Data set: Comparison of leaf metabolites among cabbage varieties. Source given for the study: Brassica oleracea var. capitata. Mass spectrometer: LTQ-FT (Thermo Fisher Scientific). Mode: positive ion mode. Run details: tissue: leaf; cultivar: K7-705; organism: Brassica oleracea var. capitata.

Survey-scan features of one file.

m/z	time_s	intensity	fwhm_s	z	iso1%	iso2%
671.179	1402	9.3e3	9	-	-	-
713.136	1404	5.8e4	13	1	39	33
353.126	1404	5.0e4	13	1	20	-
336.112	1404	4.7e4	9	-	-	-
430.243	1404	3.1e4	8	-	-	-
977.965	1404	1.8e4	8	2	114	-
944.325	1404	1.3e4	13	-	-	-
377.046	1404	9.6e3	74	-	-	-
142.097	1404	9.1e3	26	-	-	-
353.138	1405	2.8e4	14	-	-	-
469.353	1408	4.9e4	45	-	-	-
810.955	1412	8.2e3	107	-	-	-
350.122	1413	1.6e4	5	-	-	-
198.185	1413	1.2e4	22	-	-	-
249.206	1415	2.3e4	24	-	-	-
818.396	1415	9.2e3	25	-	-	-
385.160	1417	3.6e4	10	-	-	-
811.401	1417	2.4e4	21	2	59	-
1139.653	1417	2.1e4	37	1	71	-
239.212	1417	9.7e3	33	-	-	-
471.136	1419	5.7e4	12	-	-	-
493.117	1419	1.1e4	54	-	-	-
743.224	1419	8.1e3	8	-	-	-
350.123	1421	1.9e4	17	-	-	-
726.359	1421	1.5e4	21	-	-	-
607.264	1421	1.5e4	21	-	-	-
628.317	1423	1.5e4	17	-	-	-
723.213	1425	3.8e4	7	-	-	-
380.038	1425	1.4e4	10	-	-	-
626.279	1425	9.6e3	24	-	-	-
593.280	1427	1.6e4	14	-	-	-
249.206	1427	1.6e4	24	-	-	-
612.288	1427	1.1e4	16	-	-	-
199.029	1427	1.0e4	21	-	-	-
378.039	1431	4.3e4	22	-	-	-
469.353	1433	4.5e4	8	-	-	-
309.997	1433	1.3e4	16	-	-	-
198.185	1433	1.2e4	16	-	-	-
223.570	1436	8.7e3	20	-	-	-
1013.334	1437	3.9e4	9	-	-	-
612.207	1437	2.2e4	86	-	-	-
405.050	1437	1.5e4	13	-	-	-
224.186	1439	2.4e4	12	-	-	-
381.035	1439	2.4e4	8	-	-	-
1102.621	1439	8.6e3	19	-	-	-
267.236	1439	8.1e3	28	-	-	-
207.159	1441	1.0e4	26	-	-	-
610.305	1441	9.3e3	62	-	-	-
198.185	1443	1.7e4	20	-	-	-
1147.756	1443	1.3e4	21	-	-	-
772.266	1445	5.1e4	12	-	-	-
249.206	1445	2.2e4	16	-	-	-
772.226	1445	1.0e4	11	-	-	-
308.000	1447	1.7e4	34	-	-	-
324.207	1447	1.2e4	12	-	-	-
540.946	1450	5.5e4	105	-	-	-
551.351	1450	2.9e4	41	2	64	-
1146.753	1450	1.7e4	68	-	-	-
379.043	1450	1.1e4	28	-	-	-
469.339	1450	1.0e4	35	-	-	-
612.289	1450	9.4e3	75	-	-	-
502.080	1452	2.5e4	14	-	-	-
1118.764	1452	9.4e3	97	-	-	-
223.571	1452	9.3e3	25	-	-	-
834.407	1452	9.2e3	42	-	-	-
309.997	1456	1.4e4	19	-	-	-
1104.705	1456	9.1e3	53	-	-	-
903.292	1458	2.1e4	7	-	-	-
391.284	1458	1.1e4	25	-	-	-
626.278	1458	9.2e3	19	-	-	-
249.206	1459	2.0e4	12	-	-	-
493.117	1461	8.8e3	16	-	-	-
224.185	1464	2.0e4	36	-	-	-
610.211	1466	1.8e4	26	-	-	-
685.479	1466	1.1e4	37	-	-	-
469.353	1468	5.8e4	67	1	42	-
308.000	1470	1.5e4	25	-	-	-
501.086	1470	1.4e4	9	-	-	-
178.034	1471	2.1e4	15	-	-	-
198.185	1471	1.6e4	27	-	-	-
142.097	1471	1.2e4	32	-	-	-
457.290	1473	4.5e4	10	-	-	-
249.206	1473	2.5e4	27	-	-	-
833.515	1473	9.7e3	11	-	-	-
178.033	1478	2.5e4	11	-	-	-
1495.720	1478	1.4e4	109	-	-	-
412.209	1478	1.2e4	15	-	-	-
1123.718	1478	8.8e3	28	-	-	-
195.062	1479	2.4e4	11	-	-	-
818.914	1479	2.2e4	48	-	-	-
810.453	1479	1.0e4	93	-	-	-
556.098	1481	3.7e4	7	-	-	-
382.029	1481	2.0e4	13	-	-	-
1126.685	1481	1.3e4	17	-	-	-
481.967	1483	3.7e4	8	-	-	-
811.441	1483	8.6e3	55	-	-	-
235.183	1484	4.8e4	15	-	-	-
381.035	1484	2.8e4	27	-	-	-
610.274	1486	2.2e4	15	-	-	-
267.236	1486	1.1e4	60	-	-	-
609.235	1486	7.9e3	40	-	-	-
224.185	1491	1.9e4	24	-	-	-
608.136	1492	2.2e4	10	-	-	-
198.185	1492	1.6e4	10	-	-	-
266.227	1492	9.6e3	30	-	-	-
223.571	1494	9.9e3	20	-	-	-
1147.757	1496	1.2e4	22	-	-	-
526.142	1498	3.6e4	7	-	-	-
142.097	1500	1.4e4	12	-	-	-
309.997	1500	1.3e4	76	-	-	-
1124.599	1502	8.0e3	42	-	-	-
376.043	1505	4.7e4	12	-	-	-
531.103	1505	4.0e4	8	-	-	-
278.045	1505	8.9e3	14	-	-	-
811.902	1506	1.0e4	24	-	-	-
382.029	1508	2.1e4	16	-	-	-
308.000	1508	1.2e4	16	-	-	-
978.262	1512	4.1e4	10	1	44	-
738.250	1512	3.2e4	10	-	-	-
391.284	1512	9.4e3	38	-	-	-
223.576	1514	1.0e4	14	-	-	-
978.381	1514	9.1e3	8	-	-	-
376.021	1514	8.3e3	66	-	-	-
457.206	1516	1.8e4	8	-	-	-
249.206	1520	2.1e4	32	-	-	-
308.000	1520	1.2e4	16	-	-	-
142.097	1520	9.6e3	20	-	-	-
239.212	1520	8.0e3	65	-	-	-
382.029	1522	1.9e4	10	-	-	-
376.043	1524	3.6e4	16	-	-	-
619.276	1524	3.0e4	9	-	-	-
379.043	1526	8.0e3	58	-	-	-
610.274	1528	1.5e4	20	-	-	-
470.357	1533	3.3e4	205	-	-	-
819.415	1533	1.4e4	33	-	-	-
1133.740	1535	8.8e3	33	-	-	-
818.396	1535	8.7e3	26	-	-	-
540.946	1536	4.9e4	42	-	-	-
738.232	1536	2.7e4	19	-	-	-
610.211	1538	2.0e4	19	-	-	-
308.000	1538	1.8e4	21	-	-	-
459.306	1540	2.3e4	7	-	-	-
199.029	1540	1.4e4	39	-	-	-
142.097	1540	9.0e3	24	-	-	-
657.265	1540	8.1e3	46	-	-	-
612.289	1542	9.7e3	40	-	-	-
224.185	1544	2.0e4	47	-	-	-
199.029	1544	1.2e4	32	-	-	-
1123.720	1544	7.9e3	16	-	-	-
469.353	1547	5.0e4	14	-	-	-
551.351	1549	2.6e4	16	-	-	-
207.159	1549	1.1e4	28	-	-	-
541.281	1550	2.5e4	9	-	-	-
377.046	1550	9.3e3	21	-	-	-
810.955	1550	8.4e3	50	-	-	-
641.270	1552	1.7e4	72	-	-	-
198.185	1552	1.4e4	21	-	-	-
540.593	1552	7.7e3	36	-	-	-
626.278	1554	8.8e3	19	-	-	-
241.074	1554	8.4e3	30	-	-	-
812.420	1558	1.2e4	23	-	-	-
810.453	1558	9.6e3	52	-	-	-
1495.719	1560	1.7e4	241	-	-	-
142.097	1560	1.2e4	64	-	-	-
545.943	1560	1.2e4	23	-	-	-
1118.764	1560	1.0e4	128	-	-	-
495.114	1562	1.8e4	80	-	-	-
493.117	1562	1.5e4	59	-	-	-
381.035	1566	2.7e4	19	-	-	-
198.185	1566	1.2e4	9	-	-	-
235.173	1566	8.4e3	50	-	-	-
382.029	1568	2.4e4	45	-	-	-
540.927	1570	8.1e3	49	-	-	-
266.233	1574	5.3e4	8	1	19	-
625.275	1574	2.9e4	854	-	-	-
309.997	1574	1.6e4	55	-	-	-
223.574	1574	9.5e3	17	-	-	-
430.170	1576	2.6e4	7	-	-	-
380.022	1578	2.2e4	138	-	-	-
382.029	1578	2.2e4	10	-	-	-
249.206	1580	2.1e4	9	-	-	-
199.029	1580	1.1e4	16	-	-	-
223.574	1580	8.7e3	12	-	-	-
810.938	1581	1.7e4	29	-	-	-
198.185	1581	1.4e4	22	-	-	-
381.035	1583	3.0e4	10	-	-	-
382.029	1583	2.3e4	10	-	-	-
811.903	1583	1.3e4	15	-	-	-
1102.622	1583	9.6e3	24	-	-	-
224.185	1585	2.4e4	35	-	-	-
1141.657	1585	9.0e3	14	-	-	-
818.396	1585	7.7e3	58	-	-	-
602.310	1588	4.3e4	8	-	-	-
563.075	1590	5.1e4	8	-	-	-
812.420	1590	9.0e3	19	-	-	-
224.186	1592	5.6e4	17	-	-	-
207.159	1592	1.2e4	34	-	-	-
835.533	1592	1.2e4	70	-	-	-
382.029	1593	2.2e4	24	-	-	-
249.206	1593	1.9e4	45	-	-	-
540.604	1595	9.3e3	44	-	-	-
551.351	1599	2.7e4	48	-	-	-
381.035	1599	2.5e4	12	-	-	-
833.518	1599	9.3e3	42	-	-	-
978.323	1602	4.5e4	11	-	-	-
737.193	1602	2.4e4	9	-	-	-
309.997	1602	1.8e4	35	-	-	-
241.074	1602	1.3e4	89	-	-	-
223.575	1602	1.0e4	29	-	-	-
811.401	1604	2.8e4	19	-	-	-
610.296	1606	1.4e4	10	-	-	-
324.207	1606	1.3e4	97	-	-	-
381.035	1609	2.8e4	8	-	-	-
551.853	1609	1.9e4	10	-	-	-
376.042	1612	4.5e4	69	-	-	-
1101.736	1612	1.1e4	22	-	-	-
379.043	1612	8.8e3	19	-	-	-
1124.601	1612	8.7e3	79	-	-	-
223.579	1612	8.6e3	19	-	-	-
336.108	1614	2.5e4	9	-	-	-
224.185	1616	2.3e4	16	-	-	-
810.900	1618	5.0e4	67	-	-	-
707.217	1618	1.3e4	8	-	-	-
657.264	1618	8.0e3	12	-	-	-
610.274	1619	2.0e4	31	-	-	-
812.417	1619	1.3e4	19	-	-	-
391.284	1619	1.2e4	57	-	-	-
382.029	1622	2.2e4	10	-	-	-
541.281	1622	2.0e4	31	-	-	-
308.000	1622	1.8e4	64	-	-	-
709.480	1624	1.1e4	20	-	-	-
142.097	1624	1.0e4	27	-	-	-
1101.618	1626	1.3e4	109	-	-	-
834.407	1626	8.7e3	12	-	-	-
540.593	1628	8.8e3	63	-	-	-
382.029	1630	2.3e4	76	-	-	-
811.902	1630	1.3e4	21	-	-	-
1118.764	1630	8.9e3	19	-	-	-
551.351	1631	2.3e4	17	-	-	-
224.185	1631	1.8e4	19	-	-	-
610.296	1633	1.3e4	15	-	-	-
1147.754	1636	1.3e4	10	-	-	-
207.159	1636	1.2e4	29	-	-	-
239.212	1636	9.2e3	110	-	-	-
198.185	1636	8.7e3	8	-	-	-
379.029	1638	1.3e4	20	-	-	-
1104.707	1638	1.0e4	32	-	-	-
1119.768	1638	1.0e4	24	-	-	-
249.206	1640	2.1e4	16	-	-	-
199.029	1640	1.5e4	36	-	-	-
223.576	1640	1.1e4	20	-	-	-
611.212	1640	8.1e3	20	-	-	-
565.037	1642	3.7e4	7	-	-	-
1101.737	1643	1.2e4	26	-	-	-
198.185	1645	1.3e4	12	-	-	-
495.114	1647	2.1e4	31	-	-	-
308.000	1647	1.5e4	17	-	-	-
377.047	1647	1.0e4	34	-	-	-
1119.660	1650	1.2e4	20	-	-	-
545.942	1650	1.2e4	12	-	-	-
1146.752	1655	1.4e4	41	-	-	-
818.396	1657	8.8e3	61	-	-	-
810.874	1659	3.9e4	802	-	-	-
198.185	1659	1.3e4	10	-	-	-
810.955	1659	8.3e3	82	-	-	-
381.035	1661	3.1e4	16	-	-	-
308.000	1665	1.4e4	17	-	-	-
142.097	1665	1.0e4	24	-	-	-
249.206	1671	1.9e4	10	-	-	-
199.029	1671	1.2e4	60	-	-	-
540.603	1673	9.6e3	16	-	-	-
810.338	1673	8.1e3	19	-	-	-
235.174	1674	8.2e3	63	-	-	-
241.074	1677	1.4e4	24	-	-	-
612.289	1677	9.7e3	27	-	-	-
198.185	1683	1.5e4	27	-	-	-
1123.719	1683	1.1e4	88	-	-	-
376.043	1684	4.9e4	9	1	18	-
545.943	1684	1.3e4	31	-	-	-
249.206	1686	2.1e4	14	-	-	-
224.185	1686	1.8e4	12	-	-	-
811.877	1688	9.6e3	55	-	-	-
613.212	1691	9.8e3	14	-	-	-
812.419	1693	1.1e4	62	-	-	-
818.874	1694	7.7e3	26	-	-	-
224.185	1696	2.2e4	23	-	-	-
493.117	1696	1.7e4	17	-	-	-
249.206	1698	2.0e4	35	-	-	-
540.622	1700	8.6e3	24	-	-	-
378.039	1702	5.1e4	148	-	-	-
207.159	1702	8.2e3	19	-	-	-
381.035	1705	3.5e4	34	-	-	-
610.260	1705	2.6e4	788	1	25	-
1102.620	1705	1.1e4	139	-	-	-
626.278	1705	1.0e4	17	-	-	-
640.286	1705	8.5e3	14	-	-	-
223.579	1705	8.4e3	26	-	-	-
382.029	1706	2.2e4	26	-	-	-
380.039	1706	1.5e4	21	-	-	-
1133.741	1708	1.3e4	50	-	-	-
198.185	1712	1.3e4	26	-	-	-
843.455	1712	1.1e4	9	-	-	-
142.097	1712	9.3e3	31	-	-	-
309.997	1714	1.6e4	53	-	-	-
1101.738	1714	1.0e4	22	-	-	-
709.480	1714	8.3e3	35	-	-	-
810.373	1716	4.5e4	1790	-	-	-
811.903	1716	1.6e4	10	-	-	-
540.938	1716	9.8e3	24	-	-	-
224.185	1718	1.7e4	6	-	-	-
199.029	1718	1.1e4	22	-	-	-
1141.655	1718	1.0e4	53	-	-	-
377.047	1722	1.0e4	26	-	-	-
223.581	1724	1.2e4	39	-	-	-
819.415	1724	1.0e4	22	-	-	-
391.284	1726	1.1e4	96	-	-	-
810.954	1726	8.2e3	65	-	-	-
834.407	1729	1.1e4	42	-	-	-
541.615	1729	1.0e4	22	-	-	-
611.263	1732	8.2e3	28	-	-	-
249.206	1734	2.1e4	28	-	-	-
308.000	1734	1.8e4	20	-	-	-
207.159	1734	8.8e3	19	-	-	-
541.281	1736	2.5e4	63	-	-	-
224.185	1736	2.0e4	29	-	-	-
657.265	1736	1.2e4	57	-	-	-
267.236	1736	1.1e4	36	-	-	-
469.353	1738	5.4e4	14	-	-	-
540.928	1738	1.0e4	33	-	-	-
377.047	1740	8.2e3	14	-	-	-
1101.764	1741	8.0e3	27	-	-	-
241.074	1753	1.8e4	27	-	-	-
382.029	1755	2.4e4	65	-	-	-
207.159	1755	1.1e4	17	-	-	-
545.943	1755	9.9e3	46	-	-	-
224.185	1757	1.8e4	14	-	-	-
726.325	1757	8.8e3	65	-	-	-
249.206	1760	2.2e4	47	-	-	-
541.281	1762	2.6e4	48	-	-	-
308.000	1762	1.7e4	27	-	-	-
610.296	1762	1.6e4	15	-	-	-
1123.719	1762	1.1e4	41	-	-	-
380.022	1765	2.2e4	229	-	-	-
610.274	1765	1.9e4	49	-	-	-
1495.709	1765	1.2e4	30	-	-	-
843.454	1765	1.1e4	58	-	-	-
818.896	1765	1.1e4	18	-	-	-
1119.767	1765	9.1e3	15	-	-	-
381.035	1767	3.8e4	64	-	-	-
812.418	1767	1.3e4	49	-	-	-
377.047	1767	9.2e3	24	-	-	-
379.045	1767	8.5e3	23	-	-	-
1104.706	1769	1.1e4	29	-	-	-
811.902	1769	1.0e4	17	-	-	-
239.212	1769	8.8e3	48	-	-	-
198.185	1771	1.3e4	24	-	-	-
469.347	1771	9.6e3	15	-	-	-
818.412	1773	2.8e4	58	-	-	-
559.341	1775	9.3e3	15	-	-	-
376.020	1775	8.1e3	57	-	-	-
380.040	1779	1.7e4	27	-	-	-
142.097	1779	9.6e3	14	-	-	-
376.043	1781	4.7e4	15	-	-	-
235.184	1781	2.0e4	18	-	-	-
819.415	1781	1.1e4	17	-	-	-
346.258	1782	2.1e4	6	-	-	-
311.221	1782	1.6e4	8	-	-	-
198.185	1782	1.3e4	10	-	-	-
309.997	1784	1.9e4	18	-	-	-
308.000	1784	1.7e4	22	-	-	-
835.533	1784	1.0e4	33	-	-	-
266.235	1784	8.9e3	22	-	-	-
1101.736	1787	1.2e4	29	-	-	-
811.401	1789	2.7e4	36	-	-	-
540.593	1789	1.1e4	155	-	-	-
609.269	1792	5.4e4	591	-	-	-
199.029	1792	1.2e4	24	-	-	-
377.032	1796	1.6e4	500	-	-	-
1102.621	1796	1.3e4	26	-	-	-
1147.756	1796	9.0e3	70	-	-	-
224.012	1798	1.2e4	38	-	-	-
640.286	1798	1.1e4	63	-	-	-
382.029	1801	2.3e4	19	-	-	-
1124.603	1801	9.0e3	84	-	-	-
376.043	1804	4.9e4	17	1	19	-
381.035	1804	3.1e4	10	-	-	-
224.185	1804	1.4e4	14	-	-	-
241.074	1804	1.1e4	17	-	-	-
324.207	1804	9.8e3	38	-	-	-
609.235	1804	8.7e3	10	-	-	-
249.206	1806	2.2e4	32	-	-	-
142.097	1806	8.7e3	26	-	-	-
657.266	1806	7.9e3	29	-	-	-
545.944	1808	1.1e4	21	-	-	-
223.584	1808	1.1e4	12	-	-	-
540.927	1808	9.0e3	50	-	-	-
811.901	1810	1.2e4	24	-	-	-
726.325	1810	9.0e3	31	-	-	-
468.176	1814	2.6e4	8	-	-	-
382.029	1814	2.3e4	8	-	-	-
